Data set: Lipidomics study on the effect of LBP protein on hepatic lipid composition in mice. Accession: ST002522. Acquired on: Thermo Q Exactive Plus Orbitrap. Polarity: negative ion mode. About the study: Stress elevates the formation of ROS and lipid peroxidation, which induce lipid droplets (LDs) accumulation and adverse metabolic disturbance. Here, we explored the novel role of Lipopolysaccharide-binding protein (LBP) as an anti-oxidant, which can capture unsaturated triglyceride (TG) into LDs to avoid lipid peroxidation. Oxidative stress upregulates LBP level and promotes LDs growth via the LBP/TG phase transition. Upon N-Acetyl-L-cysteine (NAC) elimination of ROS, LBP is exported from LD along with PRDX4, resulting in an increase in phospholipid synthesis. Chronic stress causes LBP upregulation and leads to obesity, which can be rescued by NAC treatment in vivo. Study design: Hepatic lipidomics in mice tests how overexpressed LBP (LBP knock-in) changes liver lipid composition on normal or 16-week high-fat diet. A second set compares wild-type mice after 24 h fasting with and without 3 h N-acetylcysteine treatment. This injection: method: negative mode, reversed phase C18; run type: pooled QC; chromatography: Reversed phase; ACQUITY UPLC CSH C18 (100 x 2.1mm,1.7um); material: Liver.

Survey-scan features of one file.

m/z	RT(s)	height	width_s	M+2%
906.5792	585	4.3e5	6	-
894.4767	585	3.0e5	8	-
910.4480	585	2.3e5	7	-
215.0197	585	1.7e5	18	-
256.9532	585	1.4e5	26	-
362.8732	585	1.4e5	20	-
1223.7565	585	1.2e5	5	-
990.5618	585	1.2e5	5	-
755.5329	585	8.7e4	11	-
856.5058	585	8.7e4	5	-
598.5020	586	6.9e5	5	-
981.5643	586	3.3e5	5	-
687.4924	586	3.2e5	8	-
798.5409	586	2.6e5	7	-
1530.0424	586	1.9e5	6	-
964.5481	586	1.8e5	7	-
491.3561	586	1.6e5	27	-
1453.8522	586	1.1e5	5	-
228.7970	586	9.5e4	10	-
379.2662	586	8.9e4	13	-
341.2674	586	8.1e4	9	-
955.5494	588	3.5e5	8	-
868.6016	588	2.9e5	7	-
864.6078	588	2.4e5	12	-
737.5086	588	2.3e5	7	-
204.1428	588	2.1e5	4	-
215.0905	588	1.1e5	24	-
1598.1053	589	4.7e5	7	65
221.8901	589	2.4e5	7	-
1015.5662	589	2.0e5	12	-
222.1412	589	1.2e5	7	-
257.9372	589	9.5e4	10	-
219.8974	590	9.3e5	7	-
219.6534	590	7.3e5	7	-
1574.1075	590	5.5e5	7	41
879.6913	590	5.0e5	7	-
219.9042	590	3.9e5	7	-
1721.1503	590	3.1e5	5	-
879.0621	590	2.5e5	7	-
1689.1760	590	2.3e5	7	-
